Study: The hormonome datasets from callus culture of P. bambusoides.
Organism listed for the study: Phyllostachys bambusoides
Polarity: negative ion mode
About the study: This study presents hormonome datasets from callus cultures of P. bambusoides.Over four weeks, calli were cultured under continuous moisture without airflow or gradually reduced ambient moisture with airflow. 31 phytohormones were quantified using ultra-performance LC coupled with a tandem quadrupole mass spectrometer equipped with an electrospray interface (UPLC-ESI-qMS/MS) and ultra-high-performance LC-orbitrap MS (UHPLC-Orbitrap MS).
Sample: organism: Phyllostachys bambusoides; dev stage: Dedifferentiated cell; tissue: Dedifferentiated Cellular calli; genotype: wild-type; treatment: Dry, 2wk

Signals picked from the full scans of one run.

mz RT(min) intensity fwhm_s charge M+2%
269.249 13.82 1.0e3 4 - -
262.934 13.82 1.5e3 4 - -
269.082 13.84 3.1e4 6 - -
269.059 13.87 1.3e3 2 - -
263.041 13.88 1.1e3 3 - -
269.115 13.89 1.4e3 3 - -
263.140 13.90 2.1e3 9 - -
262.976 13.90 1.5e3 2 - -
269.124 13.93 1.9e3 3 - -
269.067 13.94 1.9e3 17 - -
263.035 13.95 2.0e3 9 - -
269.059 13.96 3.9e3 5 - -
269.115 13.99 1.7e3 2 - -
262.935 13.99 2.5e3 15 - -
263.041 14.01 1.4e3 3 - -
269.124 14.02 1.4e3 3 - -
263.069 14.03 1.3e3 3 - -
263.150 14.04 4.6e3 17 - -
268.999 14.06 1.1e4 7 - -
263.041 14.06 1.7e3 2 - -
263.140 14.10 1.6e3 6 - -
263.041 14.14 1.3e3 3 - -
262.976 14.14 1.1e3 5 - -
269.046 14.19 1.0e3 2 - -
268.980 14.22 1.3e3 2 - -
263.068 14.23 1.3e3 11 - -
269.067 14.23 1.3e3 2 - -
263.177 14.24 2.0e3 6 - -
269.176 14.26 2.4e5 7 - -
262.935 14.26 2.6e3 5 - -
263.035 14.29 2.4e3 6 - -
263.104 14.31 1.1e4 8 - -
269.017 14.32 1.5e3 5 - -
269.067 14.34 1.4e3 7 - -
262.976 14.35 1.6e3 4 - -
269.040 14.37 1.7e3 2 - -
269.249 14.37 9.4e2 2 - -
269.130 14.38 1.3e3 2 - -
269.059 14.39 1.8e3 3 - -
263.014 14.40 1.1e3 3 - -
268.999 14.41 2.8e3 6 - -
263.006 14.42 3.2e4 7 - -
269.249 14.43 9.3e2 2 - -
269.129 14.44 1.4e3 3 - -
269.005 14.44 7.6e2 2 - -
269.082 14.45 2.4e3 9 - -
263.140 14.45 1.7e3 6 - -
269.067 14.46 1.7e3 3 - -
263.035 14.47 1.6e3 2 - -
263.068 14.47 1.0e3 4 - -
262.934 14.49 1.9e3 3 - -
262.976 14.49 1.0e3 3 - -
209.095 14.52 6.3e3 100 - -
214.072 14.52 1.3e3 3 - -
214.036 14.52 1.1e3 2 - -
214.153 14.54 1.1e3 3 - -
209.057 14.55 1.2e3 5 - -
209.014 14.55 1.1e3 3 - -
214.117 14.60 4.1e4 6 - -
209.101 14.62 8.4e2 3 - -
214.072 14.64 1.3e3 7 - -
214.080 14.66 1.1e3 2 - -
214.145 14.69 7.1e5 7 - -
209.013 14.71 1.5e3 6 - -
214.072 14.73 1.1e3 2 - -
209.067 14.74 1.1e4 149 - -
208.985 14.77 1.5e3 14 - -
213.952 14.81 1.2e3 3 - -
209.013 14.82 1.6e3 8 - -
214.150 14.84 6.4e3 7 - -
214.072 14.88 1.6e3 3 - -
209.102 14.89 1.9e4 8 - -
214.081 14.89 1.4e3 4 - -
209.005 14.91 6.2e3 149 - -
214.109 14.93 5.1e4 8 - -
209.155 14.95 1.4e3 3 - -
214.063 14.99 1.2e3 2 - -
208.985 15.00 1.7e3 21 - -
214.072 15.02 1.1e3 8 - -
214.080 15.02 9.7e2 3 - -
209.014 15.05 1.2e3 6 - -
214.063 15.07 1.4e3 4 - -
209.082 15.10 4.6e4 10 - -
214.117 15.14 1.8e4 8 - -
214.159 15.16 1.3e4 4 - -
209.101 15.18 1.3e3 6 - -
214.150 15.18 2.3e6 7 - -
209.119 15.23 1.9e4 14 - -
209.155 15.26 1.3e3 12 - -
214.063 15.30 1.1e3 9 - -
208.985 15.34 1.4e3 13 - -
214.081 15.34 1.2e3 4 - -
214.003 15.35 1.6e3 9 - -
214.109 15.38 2.5e3 9 - -
214.091 15.40 2.3e3 7 - -
208.985 15.43 1.6e3 4 - -
209.155 15.45 1.3e3 11 - -
214.003 15.51 1.9e3 9 - -
214.073 15.51 1.0e3 3 - -
209.014 15.53 1.3e3 11 - -
214.072 15.58 1.4e3 3 - -
209.057 15.60 1.8e3 3 - -
208.985 15.63 1.4e3 11 - -
209.013 15.63 1.4e3 7 - -
214.080 15.67 1.0e3 2 - -
214.063 15.70 1.5e3 9 - -
209.013 15.76 1.8e3 4 - -
214.003 15.77 2.2e3 3 - -
209.020 15.79 8.1e2 3 - -
213.952 15.79 1.1e3 3 - -
214.036 15.80 1.0e3 8 - -
214.080 15.83 1.2e3 8 - -
209.155 15.88 9.5e2 3 - -
209.101 15.91 6.0e4 8 - -
209.155 15.93 9.7e2 4 - -
208.985 15.95 1.4e3 3 - -
214.063 15.97 1.1e3 8 - -
213.952 15.99 9.8e2 4 - -
214.182 16.01 1.3e3 5 - -
209.155 16.06 8.3e2 2 - -
209.072 16.09 3.2e3 7 - -
213.952 16.10 8.0e2 3 - -
214.072 16.11 1.5e3 5 - -
209.082 16.11 5.1e5 7 - -
209.101 16.12 1.1e5 8 - -
209.095 16.16 5.4e3 55 - -
213.952 16.18 9.4e2 4 - -
214.088 16.18 9.2e2 8 - -
209.057 16.19 1.6e3 9 - -
208.985 16.20 1.1e3 4 - -
209.021 16.23 1.0e3 2 - -
214.080 16.26 1.0e3 4 - -
209.013 16.29 1.4e3 3 - -
209.086 16.29 7.1e2 2 - -
209.155 16.31 7.8e2 3 - -
208.985 16.35 1.8e3 17 - -
209.013 16.36 1.3e3 3 - -
208.936 16.38 9.4e2 3 - -
214.154 16.42 1.1e3 6 - -
214.080 16.42 1.0e3 6 - -
213.952 16.42 9.5e2 5 - -
214.072 16.44 1.6e3 13 - -
214.063 16.44 1.2e3 8 - -
209.155 16.46 1.1e3 7 - -
214.145 16.47 5.0e4 9 - -
214.153 16.50 1.2e3 3 - -
209.057 16.50 1.6e3 11 - -
214.150 16.54 1.9e3 5 - -
209.013 16.56 1.4e3 21 - -
209.155 16.58 1.2e3 5 - -
209.101 16.61 9.6e2 4 - -
209.021 16.62 1.4e3 2 - -
214.063 16.63 1.5e3 10 - -
214.081 16.63 7.1e2 3 - -
209.046 16.67 6.0e3 149 - -
214.154 16.68 2.8e3 7 - -
209.102 16.68 1.1e3 2 - -
214.063 16.70 1.4e3 3 - -
209.057 16.71 2.1e3 11 - -
209.102 16.76 1.4e3 9 - -
209.155 16.80 1.9e3 9 - -
208.940 16.84 3.4e3 112 - -
214.059 16.84 9.2e2 4 - -
214.150 16.85 2.0e3 9 - -
214.154 16.89 1.2e3 6 - -
209.009 16.90 3.2e3 114 - -
209.014 16.93 1.0e3 4 - -
213.952 16.94 8.3e2 2 - -
209.021 16.94 1.1e3 11 - -
214.063 16.97 9.1e2 5 - -
333.135 17.03 8.6e3 35 - -
331.072 17.04 2.8e3 4 - -
331.204 17.05 1.9e3 11 - -
333.229 17.05 2.4e3 4 - -
330.984 17.07 2.5e3 2 - -
331.167 17.08 1.8e3 10 - -
333.208 17.11 2.8e3 13 - -
333.182 17.13 1.3e3 2 - -
333.147 17.13 1.9e3 4 - -
333.156 17.14 5.9e3 54 - -
331.104 17.18 4.6e3 16 - -
330.984 17.18 1.7e3 2 - -
333.182 17.19 1.5e3 6 - -
333.098 17.21 2.1e3 4 - -
333.111 17.21 1.5e3 2 - -
331.119 17.23 1.7e4 9 - -
333.146 17.25 2.2e3 5 - -
331.250 17.26 1.6e4 6 - -
333.111 17.29 1.6e3 5 - -
331.105 17.29 4.3e3 6 - -
333.229 17.31 3.0e3 25 - -
331.132 17.35 1.6e3 4 - -
333.147 17.36 1.6e3 2 - -
331.167 17.44 1.9e3 4 - -
333.031 17.45 7.5e3 8 - -
333.100 17.48 1.8e3 2 - -
333.208 17.49 1.9e3 4 - -
333.110 17.49 1.3e3 2 - -
331.240 17.51 1.9e6 8 - -
333.245 17.51 1.4e4 8 - -
333.147 17.52 2.1e3 9 - -
331.204 17.54 1.7e3 3 - -
333.192 17.56 1.8e4 9 - -
331.192 17.57 6.3e3 8 - -
331.104 17.59 4.7e3 9 - -
333.120 17.59 2.7e3 14 - -
331.167 17.60 1.7e3 5 - -
333.208 17.64 1.7e3 6 - -
333.120 17.66 3.2e3 5 - -
333.100 17.66 2.5e3 5 - -
331.260 17.68 6.0e3 6 - -
331.223 17.68 4.5e3 3 - -
331.219 17.69 5.6e3 3 - -
331.256 17.69 4.5e3 4 - -
333.229 17.72 1.3e3 4 - -
333.147 17.77 1.8e3 4 - -
333.111 17.80 1.5e3 3 - -
331.000 17.82 1.4e4 89 - -
333.031 17.83 2.4e3 5 - -
331.191 17.83 1.8e3 3 - -
333.120 17.87 2.8e3 9 - -
333.110 17.87 1.5e3 4 - -
331.177 17.90 7.6e4 11 - -
331.168 17.95 1.8e3 3 - -
330.984 17.96 2.4e3 12 - -
331.203 17.98 2.3e3 36 - -
333.168 17.99 2.6e6 8 - -
331.192 18.00 2.8e3 14 - -
331.156 18.02 1.8e4 11 - -
331.096 18.02 3.2e3 6 - -
333.120 18.07 3.4e3 6 - -
331.167 18.08 1.4e3 3 - -
331.167 18.14 1.7e3 6 - -
331.140 18.16 1.1e4 25 - -
333.229 18.16 2.4e3 2 - -
331.249 18.18 2.6e4 9 - -
333.120 18.22 2.7e3 12 - -
333.023 18.22 1.6e3 2 - -
331.118 18.23 7.1e3 14 - -
333.075 18.25 3.9e3 8 - -
333.182 18.25 1.7e3 6 - -
331.177 18.26 5.1e4 10 - -
333.208 18.31 2.1e3 5 - -
333.146 18.31 2.0e3 10 - -
333.156 18.33 5.6e3 22 - -
333.050 18.33 2.0e3 3 - -
331.203 18.37 2.3e3 10 - -
333.229 18.39 4.5e3 16 - -
333.111 18.39 1.4e3 3 - -
333.120 18.42 2.4e3 6 - -
333.147 18.42 1.4e3 6 - -
331.121 18.44 4.8e3 8 - -
333.182 18.44 1.6e3 3 - -
328.120 18.61 2.0e3 2 - -
328.177 18.64 4.0e3 12 - -
322.130 18.66 1.4e3 4 - -
328.120 18.68 1.4e3 6 - -
328.149 18.76 1.5e3 2 - -
328.139 18.81 1.0e4 8 - -
328.118 18.82 2.4e3 7 - -
328.223 18.85 6.5e5 9 - -
328.149 18.90 2.0e3 5 - -
322.130 18.94 2.0e3 7 - -
322.203 19.03 4.5e3 10 - -
328.149 19.06 3.6e3 11 - -
328.157 19.07 1.1e3 3 - -
328.249 19.10 2.0e3 7 - -
328.104 19.11 1.4e3 2 - -
322.130 19.12 3.5e3 12 - -
322.094 19.17 2.7e3 9 - -
328.157 19.18 1.6e3 2 - -
322.130 19.30 1.5e3 2 - -
328.139 19.30 4.8e3 9 - -
322.175 19.33 8.6e3 25 - -
328.168 19.40 1.6e3 7 - -
322.212 19.42 1.5e3 3 - -
322.094 19.42 1.2e3 3 - -
322.130 19.44 4.2e3 9 - -
322.094 19.48 1.2e3 2 - -
328.179 19.49 3.1e3 2 - -
322.166 19.51 4.5e3 7 - -
328.223 19.55 5.6e6 8 - -
322.203 19.60 1.5e4 8 - -
328.177 19.72 2.3e3 8 - -
322.166 19.75 2.8e3 17 - -
328.120 19.78 1.6e3 2 - -
328.249 19.83 2.2e3 9 - -
322.130 19.87 1.4e3 2 - -
328.120 19.89 2.9e3 5 - -
328.177 19.94 1.8e3 9 - -
322.211 19.95 4.4e3 7 - -
328.140 20.03 3.5e3 19 - -
322.136 20.04 2.5e4 9 - -
328.149 20.05 2.6e3 10 - -
328.167 20.09 8.6e2 2 - -
322.166 20.16 2.1e3 15 - -
322.203 20.22 1.6e3 2 - -
322.188 20.22 1.5e3 2 - -
322.212 20.26 1.8e3 5 - -
322.166 20.35 2.3e3 3 - -
328.177 20.36 2.0e3 6 - -
328.156 20.43 5.8e3 7 - -
322.213 20.43 1.3e3 4 - -
